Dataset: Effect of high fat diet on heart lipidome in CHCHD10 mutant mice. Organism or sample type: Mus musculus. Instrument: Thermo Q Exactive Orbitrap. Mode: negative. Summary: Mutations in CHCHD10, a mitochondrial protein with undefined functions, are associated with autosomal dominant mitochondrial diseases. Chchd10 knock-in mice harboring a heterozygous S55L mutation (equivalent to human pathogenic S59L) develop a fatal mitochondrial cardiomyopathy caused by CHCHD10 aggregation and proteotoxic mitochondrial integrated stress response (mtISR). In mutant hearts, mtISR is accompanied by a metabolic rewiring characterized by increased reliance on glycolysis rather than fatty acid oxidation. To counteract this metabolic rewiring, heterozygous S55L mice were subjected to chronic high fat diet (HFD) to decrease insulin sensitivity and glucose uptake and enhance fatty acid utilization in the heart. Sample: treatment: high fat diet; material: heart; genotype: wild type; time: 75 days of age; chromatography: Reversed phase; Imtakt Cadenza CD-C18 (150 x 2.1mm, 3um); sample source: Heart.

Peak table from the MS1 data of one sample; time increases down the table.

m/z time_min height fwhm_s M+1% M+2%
264.935 1.92 2.5e5 6 - -
280.909 1.92 2.4e5 7 - -
270.063 1.92 1.8e5 8 - -
270.880 1.92 1.8e5 5 - -
348.897 1.92 1.7e5 5 - -
338.868 1.92 1.6e5 5 - -
326.112 1.92 1.5e5 6 - -
354.842 1.92 1.3e5 5 - -
387.116 1.92 1.3e5 6 - -
442.955 1.92 1.2e5 5 - -
341.110 1.92 1.0e5 5 - -
343.125 1.92 1.0e5 6 - -
206.104 1.92 1.0e5 11 - -
341.085 1.92 9.4e4 5 - -
307.115 1.92 8.6e4 5 - -
297.000 1.92 8.1e4 11 - -
373.972 1.92 7.4e4 11 - -
404.999 1.92 6.7e4 4 - -
336.026 1.92 6.6e4 11 - -
202.036 1.92 6.2e4 5 - -
404.015 1.92 5.5e4 4 - -
352.122 1.94 4.5e5 5 - -
265.048 1.94 4.2e5 3 - -
383.115 1.94 2.9e5 12 - -
313.114 1.94 2.5e5 5 - -
218.994 1.94 2.2e5 8 - -
429.127 1.94 2.1e5 12 - -
251.032 1.94 2.1e5 5 - -
333.916 1.94 1.9e5 5 - -
203.021 1.94 1.9e5 5 - -
241.961 1.94 1.8e5 6 - -
413.085 1.94 1.8e5 8 - -
417.877 1.94 1.6e5 5 - -
251.990 1.94 1.6e5 9 - -
427.906 1.94 1.5e5 5 - -
214.034 1.94 1.5e5 8 - -
365.973 1.94 1.1e5 6 - -
355.944 1.94 1.0e5 6 - -
284.042 1.94 1.0e5 4 - -
282.012 1.94 9.0e4 8 - -
214.049 1.94 7.7e4 8 - -
382.101 1.94 6.6e4 12 - -
297.011 1.94 6.4e4 8 - -
398.986 1.94 6.2e4 8 - -
418.870 1.96 3.7e5 5 - -
377.086 1.96 3.4e5 7 - -
428.898 1.96 3.3e5 6 - -
420.867 1.96 3.0e5 5 - -
399.100 1.96 3.0e5 9 - -
346.934 1.96 2.7e5 6 - -
284.099 1.96 2.7e5 6 - -
581.841 1.96 2.7e5 5 - -
350.992 1.96 2.7e5 5 - -
494.037 1.96 2.7e5 7 - -
349.889 1.96 2.7e5 6 - -
422.954 1.96 2.6e5 7 - -
208.986 1.96 2.6e5 12 - -
565.867 1.96 2.5e5 3 - -
359.918 1.96 2.5e5 7 - -
343.944 1.96 2.4e5 8 - -
222.099 1.96 2.3e5 7 - -
224.959 1.96 2.3e5 6 - -
402.896 1.96 2.2e5 5 - -
323.089 1.96 2.2e5 7 - -
494.800 1.96 2.1e5 5 - -
434.844 1.96 2.0e5 8 - -
506.915 1.96 2.0e5 6 - -
478.826 1.96 2.0e5 5 - -
436.841 1.96 2.0e5 5 - -
412.925 1.96 1.8e5 6 - -
496.886 1.96 1.8e5 6 - -
504.829 1.96 1.6e5 5 - -
430.895 1.96 1.6e5 6 - -
339.860 1.96 1.6e5 5 - -
444.872 1.96 1.6e5 5 - -
533.912 1.96 1.6e5 7 - -
375.892 1.96 1.6e5 7 - -
257.935 1.96 1.6e5 7 - -
434.954 1.96 1.5e5 6 - -
267.964 1.96 1.5e5 7 - -
351.887 1.96 1.5e5 5 - -
203.995 1.96 1.5e5 7 - -
522.889 1.96 1.4e5 7 - -
444.982 1.96 1.4e5 6 - -
357.090 1.96 1.4e5 9 - -
379.083 1.96 1.4e5 6 - -
365.863 1.96 1.4e5 6 - -
443.879 1.96 1.3e5 6 - -
281.022 1.96 1.3e5 6 - -
435.125 1.96 1.3e5 8 - -
456.015 1.96 1.3e5 7 - -
204.005 1.96 1.2e5 3 - -
449.032 1.96 1.2e5 5 - -
512.969 1.96 1.1e5 7 - -
290.035 1.96 1.1e5 8 - -
493.053 1.96 1.1e5 6 - -
490.941 1.96 1.1e5 7 - -
408.994 1.96 1.1e5 6 - -
265.928 1.96 1.1e5 6 - -
219.979 1.96 1.0e5 8 - -
